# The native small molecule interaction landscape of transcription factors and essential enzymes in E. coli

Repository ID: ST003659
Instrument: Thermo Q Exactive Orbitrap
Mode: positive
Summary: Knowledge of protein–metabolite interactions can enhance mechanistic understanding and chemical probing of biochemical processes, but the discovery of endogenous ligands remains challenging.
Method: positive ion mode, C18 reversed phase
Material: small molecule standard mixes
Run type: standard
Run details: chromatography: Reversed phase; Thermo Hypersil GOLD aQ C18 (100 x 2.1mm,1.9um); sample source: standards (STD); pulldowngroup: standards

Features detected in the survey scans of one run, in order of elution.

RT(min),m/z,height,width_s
6.51,374.363,7.0e4,14
6.51,407.313,5.3e4,6
6.51,309.278,4.9e4,98
6.53,395.388,1.9e5,10
6.53,451.327,1.4e5,54
6.53,539.290,6.9e4,4
6.53,447.381,6.8e4,14
6.53,417.370,4.4e4,6
6.53,383.314,3.8e4,11
6.54,562.164,2.0e5,6
6.54,357.318,1.6e5,44
6.54,477.392,9.6e4,13
6.56,337.182,1.8e5,7
6.56,423.296,6.0e4,43
6.56,443.227,4.6e4,67
6.58,358.368,2.9e5,15
6.58,437.312,1.4e5,54
6.58,355.192,7.7e4,7
6.58,445.278,6.8e4,49
6.59,363.308,1.7e5,54
6.59,669.474,1.7e5,6
6.59,451.301,1.4e5,8
6.59,450.304,5.9e4,5
6.59,445.243,5.7e4,41
6.59,309.326,5.4e4,22
6.59,335.256,5.4e4,121
6.59,323.293,4.5e4,71
6.59,321.278,4.3e4,96
6.59,293.283,4.2e4,9
6.59,463.414,4.2e4,30
6.59,183.138,4.1e4,7
6.59,265.105,3.4e4,8
6.59,225.111,3.2e4,24
6.61,385.312,2.6e5,9
6.61,249.257,2.1e5,7
6.61,421.309,2.0e5,7
6.61,406.297,1.9e5,7
6.61,401.342,1.7e5,7
6.61,771.542,1.7e5,4
6.61,425.304,1.7e5,12
6.61,773.589,1.7e5,4
6.61,443.268,1.7e5,6
6.61,717.599,1.6e5,6
6.61,739.605,1.4e5,4
6.61,747.591,1.4e5,4
6.61,740.675,1.4e5,5
6.61,457.243,1.4e5,9
6.61,416.353,1.3e5,5
6.61,463.235,1.3e5,5
6.61,472.248,1.2e5,5
6.61,448.343,1.2e5,5
6.61,427.290,1.2e5,5
6.61,481.222,1.1e5,7
6.61,439.255,1.0e5,5
6.61,415.258,1.0e5,5
6.61,458.244,1.0e5,7
6.61,711.647,9.3e4,5
6.61,726.659,9.3e4,5
6.61,486.263,9.1e4,7
6.61,397.271,8.6e4,7
6.61,390.358,8.4e4,4
6.61,695.618,7.6e4,5
6.61,465.430,7.0e4,13
6.61,408.232,6.8e4,4
6.61,395.277,6.4e4,9
6.61,443.354,5.7e4,58
6.61,441.339,5.3e4,30
6.61,559.165,5.2e4,6
6.61,502.215,4.8e4,4
6.61,233.154,4.5e4,47
6.61,493.193,4.4e4,6
6.61,433.316,4.0e4,12
6.61,291.194,3.9e4,26
6.61,307.225,3.2e4,9
6.63,399.327,1.2e5,12
6.63,452.329,4.0e4,18
6.63,269.138,3.6e4,95
6.64,328.292,7.3e4,48
6.64,205.970,4.8e4,97
6.64,393.317,4.6e4,39
6.66,418.174,1.3e5,12
6.66,439.320,8.1e4,82
6.66,440.322,7.8e4,49
6.66,423.130,6.0e4,10
6.66,675.290,4.5e4,6
6.66,325.236,4.4e4,17
6.66,307.189,3.6e4,29
6.66,541.449,3.5e4,6
6.68,456.346,1.9e5,5
6.68,771.573,9.5e4,4
6.68,342.290,9.0e4,13
6.68,314.341,5.7e4,11
6.68,335.183,4.5e4,61
6.69,422.326,3.1e5,6
6.69,150.026,2.3e5,6
6.69,181.049,2.1e5,6
6.69,423.327,1.9e5,47
6.69,261.148,1.6e5,5
6.69,464.373,1.5e5,6
6.69,429.239,1.5e5,4
6.69,518.232,1.4e5,5
6.69,532.212,1.3e5,4
6.69,449.336,1.1e5,5
6.69,414.347,7.7e4,50
6.69,467.353,7.5e4,55
6.69,397.292,6.2e4,8
6.69,465.342,4.7e4,23
6.69,335.294,3.9e4,13
6.69,323.220,3.5e4,7
6.69,245.099,3.5e4,8
6.71,337.309,4.2e4,46
6.71,410.314,4.0e4,40
6.73,298.310,1.7e5,6
6.73,259.190,1.3e5,7
6.73,356.069,6.6e4,16
6.73,642.210,5.5e4,5
6.73,311.147,3.7e4,14
6.73,714.504,3.1e4,15
6.74,445.120,1.5e5,7
6.74,357.066,4.8e4,4
6.74,279.194,4.1e4,17
6.74,438.312,3.9e4,7
6.74,251.237,3.5e4,10
6.74,221.190,3.4e4,11
6.76,549.238,2.0e5,6
6.76,409.291,6.0e4,11
6.76,339.325,5.5e4,24
6.76,309.168,4.4e4,17
6.76,275.164,3.9e4,15
6.78,407.313,5.7e4,22
6.78,177.055,3.2e4,11
6.79,417.321,9.9e4,63
6.79,511.295,9.7e4,6
6.79,504.359,7.6e4,4
6.79,693.455,6.8e4,6
6.79,688.498,6.5e4,4
6.79,523.471,4.5e4,13
6.79,321.315,3.7e4,9
6.79,379.319,3.4e4,9
6.81,481.284,1.9e5,6
6.81,403.240,1.7e5,4
6.81,476.329,1.0e5,5
6.81,395.314,4.2e4,10
6.81,405.335,3.2e4,8
6.83,428.393,4.3e4,25
6.83,349.181,3.5e4,6
6.83,454.339,3.3e4,8
6.83,225.111,3.2e4,6
6.83,163.148,3.2e4,8
6.84,413.344,2.5e5,63
6.84,370.322,1.4e5,58
6.84,595.378,6.5e4,28
6.84,431.337,5.7e4,52
6.84,365.268,4.0e4,6
6.84,218.868,3.7e4,9
6.84,646.257,3.4e4,7
6.84,196.956,3.3e4,7
6.86,425.410,5.3e4,8
6.90,354.337,5.5e4,4
6.90,457.370,4.1e4,28
6.91,432.332,3.0e5,6
6.91,270.315,2.6e5,19
6.91,437.288,1.8e5,8
6.91,435.345,5.3e4,14
6.91,221.154,4.7e4,17
6.91,192.972,4.0e4,14
6.93,401.342,2.6e5,6
6.93,158.964,9.2e4,36
6.93,455.355,7.7e4,49
6.93,516.320,5.8e4,29
6.93,335.219,3.6e4,14
6.95,595.584,3.1e5,6
6.95,307.261,2.9e5,7
6.95,329.242,1.7e5,6
6.95,623.469,1.7e5,4
6.95,407.185,1.3e5,6
6.95,403.251,1.0e5,6
6.95,519.439,9.7e4,12
6.95,337.202,9.4e4,7
6.95,366.222,9.4e4,5
6.95,489.428,8.8e4,13
6.95,243.232,8.8e4,6
6.95,417.211,8.4e4,6
6.95,402.243,8.3e4,6
6.95,360.336,7.4e4,41
6.95,444.254,6.7e4,6
6.95,401.327,6.3e4,36
6.95,355.213,5.9e4,7
6.95,193.131,5.7e4,20
6.95,337.183,5.5e4,8
6.97,353.323,2.3e5,57
6.97,419.337,2.1e5,37
6.97,345.319,2.1e5,45
6.97,658.292,6.2e4,15
6.97,365.340,4.9e4,39
6.97,193.159,4.1e4,19
6.97,155.107,3.7e4,10
6.97,207.174,3.4e4,6
6.98,437.435,2.1e5,10
6.98,351.306,1.8e5,16
6.98,459.418,4.7e4,7
6.98,525.488,4.1e4,8
7.00,321.315,1.4e5,6
7.00,397.311,1.4e5,9
7.00,494.350,1.0e5,4
7.00,383.294,9.8e4,7
7.00,361.328,9.3e4,4
7.00,443.298,6.5e4,58
7.00,551.501,5.8e4,17
7.00,499.305,5.6e4,4
7.00,658.605,4.9e4,27
7.00,411.307,4.3e4,47
7.00,531.387,3.6e4,11
7.00,355.272,3.6e4,7
7.02,806.507,1.7e5,4
7.02,623.386,1.0e5,5
7.02,354.326,6.5e4,50
7.02,467.372,4.8e4,7
7.02,505.461,4.3e4,11
7.02,445.243,4.0e4,11
7.03,369.336,2.0e5,8
7.03,626.215,1.7e5,5
7.03,372.347,1.6e5,17
7.03,497.149,1.1e5,9
7.03,507.477,6.8e4,13
7.03,269.284,5.2e4,38
7.03,351.325,4.4e4,25
7.03,428.364,3.4e4,5
7.05,387.347,8.8e4,5
7.05,169.122,4.0e4,33
7.05,425.323,3.8e4,22
7.07,395.334,6.8e4,84
7.07,533.454,5.7e4,9
7.07,250.188,4.2e4,28
7.07,755.569,3.4e4,9
7.07,391.341,3.4e4,8
7.08,427.360,1.4e5,50
7.08,384.337,1.2e5,63
7.08,568.565,5.4e4,26
7.08,449.360,5.2e4,6
7.08,782.939,4.6e4,8
7.10,508.335,2.6e5,6
7.10,555.307,1.7e5,5
7.10,309.105,1.4e5,5
7.10,787.598,1.4e5,4
7.10,550.381,1.4e5,5
7.10,577.217,1.3e5,5
7.10,657.603,1.2e5,30
7.10,460.363,1.0e5,4
7.10,535.346,9.7e4,6
7.10,386.334,8.7e4,80
7.10,367.338,7.1e4,47
7.10,238.083,3.9e4,7
7.12,647.422,2.3e5,6
7.12,293.245,1.8e5,8
7.13,433.352,8.9e4,41
7.13,671.618,7.0e4,35
7.13,346.321,5.2e4,22
7.13,341.267,4.1e4,33
7.13,218.868,4.0e4,6
7.13,321.278,3.9e4,10
7.15,551.516,2.1e5,15
7.15,366.372,1.0e5,7
7.15,573.497,5.5e4,13
7.15,225.111,3.6e4,6
7.17,571.460,4.1e4,18
7.19,565.522,6.5e4,7
7.19,241.252,4.8e4,13
7.19,283.115,4.3e4,15
7.19,453.355,4.0e4,11
7.19,628.498,3.8e4,19
7.19,211.094,3.6e4,20
7.19,311.220,3.4e4,15
7.20,693.525,1.4e5,72
7.20,695.443,1.0e5,5
7.20,339.289,5.4e4,4
7.20,215.088,4.4e4,13
7.20,321.131,4.1e4,11
7.20,323.219,4.0e4,14
7.20,379.356,3.5e4,4
7.22,453.441,2.8e5,8
7.22,647.458,1.8e5,21
7.22,235.205,4.2e4,16
7.22,393.371,3.8e4,19
7.24,341.323,5.0e4,33
7.24,442.407,4.2e4,37
7.24,193.159,4.1e4,10
7.24,335.219,4.1e4,11
7.24,265.142,3.9e4,6
7.25,609.292,1.2e5,7
7.25,696.475,7.9e4,4
7.25,233.153,5.5e4,11
7.25,671.468,5.3e4,7
7.25,192.972,4.5e4,20
7.25,407.313,4.0e4,14
7.27,651.651,2.0e5,20
7.27,405.303,9.5e4,5
7.27,309.326,8.8e4,30
7.27,429.373,7.9e4,6
7.27,624.642,5.8e4,18
7.27,427.285,5.5e4,5
7.27,501.376,4.3e4,65
7.27,433.331,4.2e4,11
7.27,309.241,4.0e4,36
7.27,245.099,3.8e4,21
7.27,353.157,3.8e4,12
7.29,660.533,1.3e5,115
7.29,413.363,1.2e5,104
7.29,666.687,9.7e4,22
7.29,903.903,7.2e4,16
7.29,177.055,3.8e4,10
7.29,497.424,3.7e4,6
7.31,647.422,1.6e5,5
7.31,310.300,1.0e5,85
7.31,627.285,8.8e4,15
7.31,700.233,8.3e4,4
7.31,439.379,5.3e4,7
7.31,330.336,4.5e4,17
7.31,253.180,4.5e4,36
7.31,323.293,3.5e4,9
7.32,561.486,8.5e4,16
7.32,653.547,5.2e4,7
7.32,307.189,4.8e4,84
7.32,221.190,4.5e4,21
7.32,223.133,4.5e4,74
7.34,670.467,6.5e4,4
7.34,531.474,5.3e4,7
7.34,197.117,4.6e4,65
7.34,265.105,4.0e4,15
7.34,406.328,3.6e4,13
7.34,423.130,3.5e4,13
7.36,385.331,2.9e5,103
7.36,692.522,2.5e5,132
7.36,605.300,1.5e5,10
7.36,649.402,1.3e5,7
7.36,680.513,7.2e4,101
7.36,311.257,5.2e4,68
7.36,389.268,4.7e4,38
7.36,271.227,4.2e4,42
7.36,567.536,4.1e4,5
7.36,367.357,3.8e4,7
7.36,225.110,3.6e4,10
7.37,301.292,1.2e5,53
7.37,383.370,7.0e4,105
7.37,498.901,6.4e4,10
7.37,439.340,5.3e4,54
7.37,571.168,4.7e4,5
7.37,287.276,4.4e4,15
7.37,281.266,4.4e4,21
7.37,303.308,3.5e4,7
7.39,340.358,2.4e5,6
7.39,531.387,4.1e4,23
7.39,285.131,3.5e4,10
7.41,443.141,2.7e5,5
7.41,221.084,1.9e5,5
7.41,239.095,1.7e5,5
7.41,295.103,1.4e5,6
7.41,225.043,9.8e4,6
7.41,753.428,8.7e4,20
7.41,281.051,8.4e4,8
7.41,327.337,7.5e4,35
7.41,269.284,4.6e4,13
7.42,479.482,2.0e5,11
7.42,942.582,1.4e5,4
7.42,732.202,7.7e4,4
7.42,661.536,6.7e4,106
7.42,575.502,6.6e4,14
7.42,401.343,5.4e4,37
7.42,519.139,5.3e4,6
7.42,501.464,5.1e4,6
7.42,435.344,4.5e4,19
7.42,313.077,4.5e4,4
7.42,169.122,4.4e4,9
7.42,321.278,4.0e4,10
7.44,549.523,7.1e4,14
7.46,447.346,2.3e5,11
7.46,579.547,1.9e5,11
7.46,469.329,9.7e4,9
7.46,603.507,7.9e4,14
7.46,275.164,5.1e4,65
7.46,193.131,4.9e4,17
7.46,658.292,4.0e4,7
7.46,327.078,3.5e4,10
7.48,581.525,2.2e5,11
7.48,628.499,4.1e4,19
7.48,399.199,3.9e4,11
7.49,304.300,1.3e5,75
7.49,701.589,9.3e4,4
7.49,425.363,6.0e4,15
7.49,163.075,4.4e4,48
7.49,167.034,4.2e4,18
7.51,499.827,4.2e4,10
7.51,167.143,3.6e4,14
7.53,675.292,5.5e4,6
7.53,381.188,4.6e4,16
7.53,337.272,3.9e4,10
7.55,225.111,4.1e4,40
7.56,424.378,7.7e4,5
7.56,368.388,7.2e4,5
7.56,601.528,6.5e4,28
